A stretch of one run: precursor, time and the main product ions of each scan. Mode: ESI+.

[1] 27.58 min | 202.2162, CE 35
58.0898 7
130.1484 2
173.9930 2
175.1264 1
184.2025 100
185.1413 6
192.8124 1

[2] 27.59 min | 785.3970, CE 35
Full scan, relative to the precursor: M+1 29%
308.0956 6
333.0262 6
445.7326 7
461.4391 23
518.9833 11
553.7228 21
555.2008 5
557.2771 8
559.3403 20
573.3623 9
587.5699 11
623.2689 11
623.8772 6
682.5289 8
685.7269 8
708.0762 10
741.4777 9
767.3912 100

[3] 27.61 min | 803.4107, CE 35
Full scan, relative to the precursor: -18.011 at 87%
363.4448 13
542.3439 13
641.2459 18
671.7971 11
672.7256 13
673.3911 12
680.7454 45
715.4769 14
720.0521 11
723.5296 11
729.2127 76
729.9376 16
736.6612 22
737.2888 100
780.6049 13
785.2045 15
788.8600 32
794.4622 24

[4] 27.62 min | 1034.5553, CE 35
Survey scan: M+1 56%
398.4052 4
416.5133 9
560.2979 2
578.4644 6
872.4786 2
902.4435 4
1016.5042 100
1017.5524 3

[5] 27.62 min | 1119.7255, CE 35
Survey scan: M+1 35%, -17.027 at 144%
636.3943 21
645.3361 9
795.8029 22
843.2454 24
877.7280 23
882.2809 48
898.3281 9
921.0125 39
957.5558 76
975.5463 100
1020.7239 39
1052.2668 13
1101.1639 20

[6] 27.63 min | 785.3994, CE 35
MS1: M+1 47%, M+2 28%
316.3016 28
355.0389 18
450.9379 25
461.3741 52
479.4902 17
503.5112 21
559.0114 70
564.7845 28
605.3165 22
623.3649 100
640.9475 44
662.4515 26
703.9914 28
727.6729 26
731.4272 27
749.1163 26
753.2728 36
767.3773 75

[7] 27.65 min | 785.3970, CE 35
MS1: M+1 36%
285.2385 9
295.2404 9
336.1020 14
339.3717 18
342.3669 14
431.3312 11
494.4531 15
552.6118 14
555.1888 9
612.4490 11
617.6786 14
623.4048 11
665.3235 18
720.8798 9
749.3437 19
753.3084 16
767.2245 100
770.3976 15

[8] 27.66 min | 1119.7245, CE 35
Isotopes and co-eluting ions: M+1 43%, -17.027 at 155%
582.3386 26
773.9800 50
880.5492 100
957.6268 26
999.2966 39
1009.9446 21
1057.4048 40
1060.8840 36
1083.4847 39

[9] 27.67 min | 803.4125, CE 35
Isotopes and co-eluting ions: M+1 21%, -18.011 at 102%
538.3682 19
556.3784 19
658.5275 23
666.2603 35
666.9882 36
672.7369 36
680.2074 34
680.9413 77
682.1386 25
699.1205 16
728.5969 41
729.6392 96
736.3530 58
737.3859 100
780.7644 36
781.4235 20
785.3706 45
786.3532 38

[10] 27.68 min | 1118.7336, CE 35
579.0455 37
681.3627 13
827.4221 100
956.5397 37
1038.2438 71
1100.7913 25

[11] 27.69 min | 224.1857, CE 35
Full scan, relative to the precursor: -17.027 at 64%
153.1928 2
161.1746 3
162.0007 2
168.0467 4
176.0284 2
178.1402 3
183.0298 46
188.0169 2
188.9993 3
192.9392 2
196.1078 2
197.0468 5
201.1601 2
206.1715 16
207.1853 100
208.1730 95
209.0935 2
210.0758 7

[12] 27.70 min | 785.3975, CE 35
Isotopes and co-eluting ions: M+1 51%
309.2776 13
315.1368 36
353.2339 14
446.1548 16
460.3235 15
461.1327 20
477.1005 30
553.0564 16
565.5001 11
605.3763 39
612.2762 12
623.3668 14
699.2827 11
704.2823 32
735.3809 25
753.6421 33
767.2129 100
769.5075 36

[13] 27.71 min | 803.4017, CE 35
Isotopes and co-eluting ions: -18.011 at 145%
555.3318 10
664.1069 13
666.6523 10
672.9540 13
680.5235 26
715.7838 25
723.2940 19
729.1657 100
729.8748 33
736.4673 30
737.4409 87
741.5320 10
755.1272 12
780.5167 31
781.3093 32
785.2570 22
786.4443 12
788.9330 43

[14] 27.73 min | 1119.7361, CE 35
431.5069 32
625.5286 46
748.2766 100
888.0717 38
957.3164 99
990.5994 33
1101.1721 59

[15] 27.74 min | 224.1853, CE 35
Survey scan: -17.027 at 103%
165.1459 2
177.2252 1
180.1189 1
183.0023 30
187.9364 2
193.0516 4
200.8949 3
207.1455 100
208.1567 54
210.2176 2

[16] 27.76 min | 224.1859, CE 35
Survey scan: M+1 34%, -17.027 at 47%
126.1624 2
151.9684 3
153.0628 2
153.9958 3
160.1626 4
160.9938 7
163.9537 2
178.0407 6
181.9128 6
182.9384 67
188.1047 4
188.8917 11
196.9446 4
198.9386 4
206.0422 15
207.0860 100
208.0851 86
209.2133 3

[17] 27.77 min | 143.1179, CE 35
68.9899 2
97.1303 8
98.9259 2
102.0926 21
121.8675 2
124.9836 100

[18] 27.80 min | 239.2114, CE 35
85.0520 12
133.1016 45
141.1098 10
146.0157 6
167.0188 11
171.2015 7
177.0868 8
193.1231 11
194.1398 7
195.1464 7
197.0591 6
203.1224 26
208.1428 45
209.2108 13
212.0071 6
219.0107 20
221.1967 100
222.2043 19

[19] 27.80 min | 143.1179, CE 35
83.0828 1
98.9434 4
100.9640 1
101.9815 20
115.1071 3
119.9980 3
125.1196 100
126.0395 1

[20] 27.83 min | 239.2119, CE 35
89.0325 12
109.0226 16
121.0522 15
133.0909 40
153.0177 10
166.8729 8
179.1594 8
184.1789 7
193.0610 20
198.0923 9
208.2674 52
212.1751 15
216.2619 17
219.1733 17
221.1288 100
222.2388 32
223.0067 10
227.7367 8

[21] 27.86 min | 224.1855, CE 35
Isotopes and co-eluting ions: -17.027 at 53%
154.1325 3
161.2008 1
167.8021 1
178.1031 2
183.0096 33
187.8358 1
188.9686 1
193.0577 2
197.1288 3
200.9959 2
207.0940 100
208.1499 38

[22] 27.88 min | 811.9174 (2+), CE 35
666.0931 7
666.9819 10
680.3381 32
681.0392 38
722.8804 6
723.5748 9
736.6948 30
737.4637 100
789.0484 22
793.6685 4
794.2858 7
1066.5374 5
1067.4250 5
1164.3771 4
1165.4905 7
1166.4801 14
1222.5714 4
1223.5765 7

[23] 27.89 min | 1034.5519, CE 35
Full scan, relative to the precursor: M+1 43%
398.4025 5
416.4072 7
560.3767 1
578.4396 5
740.3991 1
872.4825 2
884.5677 2
902.5713 6
1016.4653 100
1017.5634 2

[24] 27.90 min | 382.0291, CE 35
313.2386 10
313.9594 100

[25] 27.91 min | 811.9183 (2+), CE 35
666.2013 9
667.0256 13
680.5859 69
681.4510 12
723.4135 19
728.6224 8
736.6561 37
737.3405 100
738.0003 24
788.7731 27
789.4513 11
794.2776 14
1066.5170 6
1067.4500 6
1164.5134 6
1165.5471 11
1166.5259 21
1223.5535 6

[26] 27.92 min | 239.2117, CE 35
76.9781 9
85.0101 8
89.0303 14
120.8937 11
153.0610 10
157.1240 11
158.9497 8
160.9961 16
166.9780 19
169.1610 15
173.0950 9
193.1550 28
203.0014 50
204.0441 21
207.0778 11
212.1667 22
221.1366 100
230.9185 11

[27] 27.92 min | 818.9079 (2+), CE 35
666.0172 25
680.0064 99
688.0043 15
722.9202 12
736.2739 67
736.9463 58
744.6755 31
777.8431 44
778.6046 37
786.3914 89
787.0632 100
801.1284 25
994.3986 16
1065.4707 31
1164.5244 65
1165.4565 33
1221.6455 20
1358.6669 12

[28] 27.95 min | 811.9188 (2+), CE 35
666.2740 10
667.0383 14
671.9930 7
679.9359 12
680.7366 65
681.5240 8
723.2879 13
736.7023 45
737.3508 100
738.0447 20
788.9113 25
794.0037 11
1066.4332 7
1067.4869 7
1164.6096 7
1165.5685 10
1166.5242 21
1223.5297 12

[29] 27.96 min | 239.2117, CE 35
87.0832 28
133.1035 45
141.1414 48
166.0205 14
169.2133 13
185.1623 22
191.0023 39
192.9429 16
194.2326 26
195.1454 15
202.9718 30
206.1890 27
211.0100 19
212.2024 28
215.0343 22
218.1524 23
221.1732 100
222.2257 19

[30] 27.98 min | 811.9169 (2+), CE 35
666.0726 6
667.0098 10
680.3331 35
681.0644 34
722.9293 7
723.5576 14
736.6595 30
737.4595 100
789.0121 25
793.8639 6
794.5255 9
1066.4822 5
1067.5250 5
1164.4220 6
1165.5575 11
1166.5612 16
1222.7112 4
1223.5127 6

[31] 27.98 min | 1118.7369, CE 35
412.1231 33
876.7150 95
1072.4761 100
1101.2668 45

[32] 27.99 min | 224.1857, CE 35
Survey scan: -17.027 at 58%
109.0701 2
110.9524 2
164.7968 3
168.0951 4
175.0595 3
178.1409 3
179.0437 4
181.2061 2
182.9662 23
190.1887 4
192.9057 1
196.1032 7
196.9243 7
198.9540 3
206.0505 18
207.1004 100
208.0481 65
209.9364 9

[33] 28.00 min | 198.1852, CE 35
59.9082 4
71.0773 10
72.0803 17
81.0868 64
84.0451 4
97.0343 100
98.0005 3
100.1067 31
110.1183 8
111.0934 42
113.1061 3
123.0785 5
124.1525 9
135.1483 15
137.9944 5
139.1436 11
152.1601 4
180.2223 37

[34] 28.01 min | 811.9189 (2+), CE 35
666.7125 9
679.8248 8
680.7033 47
681.4780 11
723.1923 15
724.1359 4
736.7740 34
737.4780 100
788.9846 22
794.0853 13
995.4106 5
1065.4879 4
1066.6437 5
1164.4907 7
1165.5499 11
1166.5532 15
1222.6024 5
1223.6147 6

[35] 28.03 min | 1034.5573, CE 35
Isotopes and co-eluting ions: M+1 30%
398.4638 5
416.3649 7
560.4362 2
578.5125 4
740.4913 1
872.5948 3
884.5842 1
902.5054 5
1016.4739 100
1017.5005 4

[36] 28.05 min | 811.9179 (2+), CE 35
666.7104 16
680.5916 54
681.4951 12
723.3113 12
723.9911 5
728.4691 5
736.6973 35
737.4029 100
788.8578 22
789.6000 6
794.0845 11
1066.4559 5
1067.4214 6
1164.5714 5
1165.4955 11
1166.5317 13
1222.5519 5
1223.5497 8

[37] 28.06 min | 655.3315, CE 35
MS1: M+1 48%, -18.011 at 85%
410.4127 25
427.1146 13
441.0459 23
443.0895 24
447.2617 20
466.3669 15
469.4147 14
475.4423 41
493.3002 70
509.3842 21
516.1183 19
544.0650 14
591.1690 14
611.2265 34
612.0771 13
623.0128 72
637.2424 100
638.5813 14

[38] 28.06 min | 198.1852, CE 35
83.0111 82
87.9507 2
91.0900 4
95.0807 37
97.0534 100
110.0571 10
111.1190 42
113.0934 3
114.1120 32
121.1445 52
123.0804 3
124.0923 10
125.1038 17
126.1138 3
135.0847 13
138.1484 4
152.1243 4
156.1258 11

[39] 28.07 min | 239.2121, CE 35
95.1046 12
120.8526 9
151.0425 5
163.1422 7
177.0635 9
183.1537 5
188.1064 19
190.8293 6
193.0119 6
194.1480 9
195.0783 7
197.0881 15
199.1306 6
204.2518 15
211.1995 20
211.9866 6
221.1459 100
223.0222 5

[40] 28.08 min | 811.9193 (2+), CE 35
666.2294 7
666.9639 11
680.1880 21
680.9426 38
723.3568 7
724.0994 3
728.5553 5
737.1484 100
737.9426 20
789.0416 18
794.2391 11
1066.4985 5
1067.4507 4
1164.7612 6
1165.5920 9
1166.5332 15
1222.5443 4
1223.5334 5

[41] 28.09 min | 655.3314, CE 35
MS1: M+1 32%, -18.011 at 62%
233.2845 11
282.9994 16
319.2747 8
443.4828 10
469.1866 14
474.9653 14
475.5704 12
483.3397 9
493.4707 81
590.3893 15
607.2327 11
609.4108 12
611.0425 12
611.6600 11
619.7650 21
623.3391 13
625.1933 9
637.2194 100

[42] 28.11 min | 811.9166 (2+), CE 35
666.6479 14
680.1743 22
680.9378 40
723.2550 16
728.4345 4
737.1684 100
737.9778 23
788.8086 17
789.4636 9
794.0913 10
795.0546 4
802.7161 6
1066.5100 6
1067.4143 5
1164.6821 6
1165.5597 12
1166.4712 11
1223.4746 4

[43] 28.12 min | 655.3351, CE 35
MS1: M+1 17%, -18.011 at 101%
285.3345 8
317.1428 7
369.1688 12
441.4178 9
443.2814 8
462.1922 8
474.8746 16
493.3345 69
511.5323 9
527.9506 7
573.9150 11
597.0685 8
607.4966 7
609.2966 14
611.3388 51
618.8593 7
625.3802 11
637.2949 100

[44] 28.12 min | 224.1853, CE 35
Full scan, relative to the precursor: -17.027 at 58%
111.0467 2
153.0287 2
154.1282 2
161.0159 10
167.8472 2
176.8351 3
178.1195 11
183.0425 31
189.1014 7
190.0756 3
193.0764 7
195.9866 4
197.0196 15
203.8552 7
206.1544 7
207.1900 100
208.0615 77
215.2233 4

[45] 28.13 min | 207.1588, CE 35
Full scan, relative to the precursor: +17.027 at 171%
100.9890 2
107.1315 2
119.0393 2
133.1117 53
145.1298 40
147.1366 1
151.1699 100
161.1786 2
163.1311 2
165.1290 1
166.1093 2
179.1625 3
189.0601 8
190.1857 1
191.0818 3

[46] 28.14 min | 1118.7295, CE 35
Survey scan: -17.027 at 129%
668.5879 100
696.4669 39
951.5718 81
1082.9717 28
1090.2294 51

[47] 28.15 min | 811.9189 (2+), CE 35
666.3570 9
667.0618 10
680.2731 34
681.0313 35
722.6992 5
723.5519 17
736.7764 44
737.6426 100
789.0036 23
794.1291 12
794.9413 6
1066.5299 5
1067.4604 5
1164.6675 7
1165.6323 13
1166.5493 14
1222.5101 5
1223.4707 8

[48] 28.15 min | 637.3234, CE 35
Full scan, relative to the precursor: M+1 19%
209.1721 10
211.2191 20
267.3168 7
283.2326 26
301.2422 11
355.3405 13
393.3027 10
411.2176 9
447.2071 10
457.2678 12
475.2891 36
493.1653 33
545.2495 8
576.4762 7
577.3679 30
583.3286 8
601.3124 29
619.2748 100

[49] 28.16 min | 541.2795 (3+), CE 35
404.8165 1
456.2280 1
482.0590 2
491.3401 13
497.7181 4
498.3547 1
509.7274 9
525.6709 6
582.7128 2
626.2717 2
679.7966 3
680.4064 2
736.4659 100
737.3804 2
808.3991 1

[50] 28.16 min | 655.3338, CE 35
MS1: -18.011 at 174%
375.1458 13
413.1619 20
425.2297 13
443.3855 78
493.3007 69
511.2758 43
563.2095 16
565.0563 15
573.8854 34
601.4623 12
609.3141 36
611.0994 42
619.3754 17
623.5283 15
625.2297 18
637.2598 100
640.2589 32
645.4364 15

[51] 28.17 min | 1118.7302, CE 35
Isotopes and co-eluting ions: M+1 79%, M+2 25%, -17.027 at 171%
862.3778 38
892.0038 95
937.5376 16
938.6792 49
957.0519 31
1013.0507 100
1037.3464 60
1058.3428 41
1071.7578 29
1083.6257 35
1087.0088 64
1100.6903 8

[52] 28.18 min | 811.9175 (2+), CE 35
666.0479 6
667.0002 16
680.2657 19
681.0016 54
723.3926 21
736.8631 60
737.5640 100
738.4923 8
788.9153 34
794.0970 13
802.6704 5
1065.3679 6
1066.5085 6
1067.4705 5
1165.5454 10
1166.5210 19
1167.5137 5
1223.5576 8

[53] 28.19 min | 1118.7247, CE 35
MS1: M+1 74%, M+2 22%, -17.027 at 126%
765.3901 32
858.3510 70
1048.3984 43
1058.5111 100

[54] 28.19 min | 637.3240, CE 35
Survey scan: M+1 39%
211.1345 21
283.2151 21
301.2302 12
317.2592 7
355.1622 10
411.2241 15
425.2116 9
457.1273 12
475.2694 53
493.3417 44
541.2739 7
545.3994 8
576.4164 25
577.4327 37
583.2094 12
601.4237 37
618.5505 7
619.2394 100

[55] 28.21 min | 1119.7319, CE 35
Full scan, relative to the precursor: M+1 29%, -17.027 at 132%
483.5337 36
499.1008 96
679.0899 100
691.2793 83
760.7267 79
791.9334 54
876.4177 41
907.5302 27
957.5341 54
990.3333 92
1033.3782 44
1072.9452 99
1087.4041 38

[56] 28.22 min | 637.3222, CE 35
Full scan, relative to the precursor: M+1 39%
209.1688 15
211.1854 15
267.2914 11
283.2670 32
301.1559 9
355.2695 16
411.3520 19
475.2541 66
493.2157 50
499.2797 10
509.3346 10
555.1453 10
576.4246 42
577.4945 44
583.4095 17
601.3262 41
618.7586 13
619.3727 100

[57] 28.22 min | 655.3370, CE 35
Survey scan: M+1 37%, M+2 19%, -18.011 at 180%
186.9368 10
331.1755 54
401.3744 14
409.8987 12
443.2650 15
475.4395 25
493.2008 52
511.1323 24
532.8083 13
545.5132 9
558.0649 9
574.3738 12
591.4154 13
609.1697 9
611.2629 27
619.2872 20
623.2546 17
637.4808 100

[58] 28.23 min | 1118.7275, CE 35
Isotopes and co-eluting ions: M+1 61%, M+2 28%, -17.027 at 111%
602.4163 33
702.3552 46
860.8085 18
1028.4915 100
1054.2444 46
1069.8114 38
1090.8920 21
1100.0015 71

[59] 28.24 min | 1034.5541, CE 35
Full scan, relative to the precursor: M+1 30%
380.4707 1
398.4013 5
416.4564 8
560.5050 2
578.4827 4
872.4335 4
884.4814 1
902.5570 7
1016.4630 100
1017.5286 3

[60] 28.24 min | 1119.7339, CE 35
957.1394 39
1009.3708 100
1019.0515 54
1046.8025 31
1086.8833 41
1101.2214 39

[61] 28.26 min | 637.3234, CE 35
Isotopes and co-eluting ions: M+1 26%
193.1787 8
209.1231 9
211.1350 16
283.2087 16
301.2782 16
337.1193 9
355.0455 18
393.3253 13
411.2469 20
457.3771 10
475.1952 54
493.3762 51
576.4164 28
577.3777 27
583.2623 17
601.1706 27
618.7867 9
619.4013 100

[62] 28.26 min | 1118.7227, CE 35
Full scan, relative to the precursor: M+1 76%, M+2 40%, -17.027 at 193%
558.3314 72
610.1570 28
679.3320 50
778.3359 40
804.4777 24
888.1404 69
894.2697 41
956.7148 78
1019.4884 71
1068.1025 41
1082.2031 86
1100.3616 100

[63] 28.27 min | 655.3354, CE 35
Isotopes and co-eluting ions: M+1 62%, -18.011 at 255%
315.9296 17
331.0970 100
347.1971 10
355.0740 11
401.2267 10
413.3972 15
443.2636 19
475.4658 17
493.1998 21
512.2028 9
542.9376 8
556.4507 8
564.9821 8
609.2745 13
611.4893 22
619.2880 14
623.2333 14
637.3718 67

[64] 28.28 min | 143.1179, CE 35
97.1185 5
98.0698 1
99.0298 4
101.9421 22
120.0430 2
125.0905 100
134.1637 1

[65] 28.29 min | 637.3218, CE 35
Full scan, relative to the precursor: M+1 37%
209.1063 9
211.1398 18
267.1538 6
283.1815 12
301.2320 8
355.0590 9
375.2128 8
393.1021 7
409.1987 7
411.2520 13
457.2897 12
475.1994 49
493.3685 50
555.3511 8
576.3917 23
577.4232 20
601.1823 29
619.2623 100

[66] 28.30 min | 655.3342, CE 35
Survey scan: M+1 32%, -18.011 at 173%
211.0193 5
283.2059 3
299.1394 5
301.3058 5
315.8591 19
331.1210 100
439.0350 3
443.3437 8
475.4536 6
493.1607 21
509.3217 3
573.9476 4
596.1025 3
609.6373 4
611.2084 17
619.2646 7
623.2932 6
637.4000 25

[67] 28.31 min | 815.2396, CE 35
309.2740 8
315.0061 11
329.1232 6
330.1587 10
345.1075 100
387.3222 15
438.0163 13
439.0176 4
440.0814 11
489.0731 4
507.0656 78
639.2763 9
653.1928 8
717.5212 4
741.7888 5
752.7227 4
771.5021 7
797.2258 24

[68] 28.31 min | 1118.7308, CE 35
827.4302 83
838.3547 25
955.6213 92
956.7452 66
971.0253 100
989.2429 36
1066.2085 40

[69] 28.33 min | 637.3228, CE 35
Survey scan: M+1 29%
193.1900 6
209.2425 9
211.2125 17
267.2414 6
283.2409 22
301.1722 7
355.2837 8
393.2445 8
411.2949 8
457.2529 9
475.2985 38
493.3018 41
555.3304 7
576.3817 23
577.3052 16
583.2772 10
601.2039 32
619.2516 100

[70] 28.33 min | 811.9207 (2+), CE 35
666.3016 8
666.9725 10
680.5312 54
681.4333 8
723.1187 16
723.9420 5
728.3582 4
736.7370 36
737.4687 100
789.0483 27
794.2548 10
1065.3958 3
1066.5466 6
1067.5087 6
1164.5516 4
1165.5466 11
1166.5510 11
1223.6350 7

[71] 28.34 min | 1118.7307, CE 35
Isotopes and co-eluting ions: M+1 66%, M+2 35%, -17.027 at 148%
539.1476 14
637.4239 16
718.6044 66
973.6897 55
998.5242 32
1014.1873 46
1100.5643 100

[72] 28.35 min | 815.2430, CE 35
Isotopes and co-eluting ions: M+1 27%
242.1308 5
330.1245 11
345.1283 100
387.1960 4
438.0745 10
439.9421 4
489.0771 8
507.0624 74
639.2328 6
652.5214 6
653.1486 9
706.3696 3
754.3080 7
755.4507 5
771.5964 8
779.2141 5
796.2891 10
797.1711 9

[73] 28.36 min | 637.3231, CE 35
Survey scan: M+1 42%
209.0488 12
211.1646 10
283.2246 19
301.1714 9
337.2712 10
355.1735 18
411.2188 11
457.1815 14
475.2834 59
493.2903 43
517.3813 11
527.3716 9
545.2273 8
576.3824 32
577.4569 28
583.2108 10
601.3466 34
619.2512 100

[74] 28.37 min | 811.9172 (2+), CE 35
666.1769 5
666.9471 11
679.9252 13
680.7133 44
681.4252 9
722.6752 5
723.4874 14
736.6740 28
737.4387 100
788.8595 20
789.5747 9
793.9638 9
802.5765 5
1066.4985 4
1164.4097 5
1165.4884 11
1166.5200 14
1223.6224 5

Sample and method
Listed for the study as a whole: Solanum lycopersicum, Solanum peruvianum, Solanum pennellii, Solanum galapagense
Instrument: LTQ-FT (Thermo Fisher Scientific)
Sample: tissue: fruit; cultivar: LA0716; organism: Solanum pennellii
Title: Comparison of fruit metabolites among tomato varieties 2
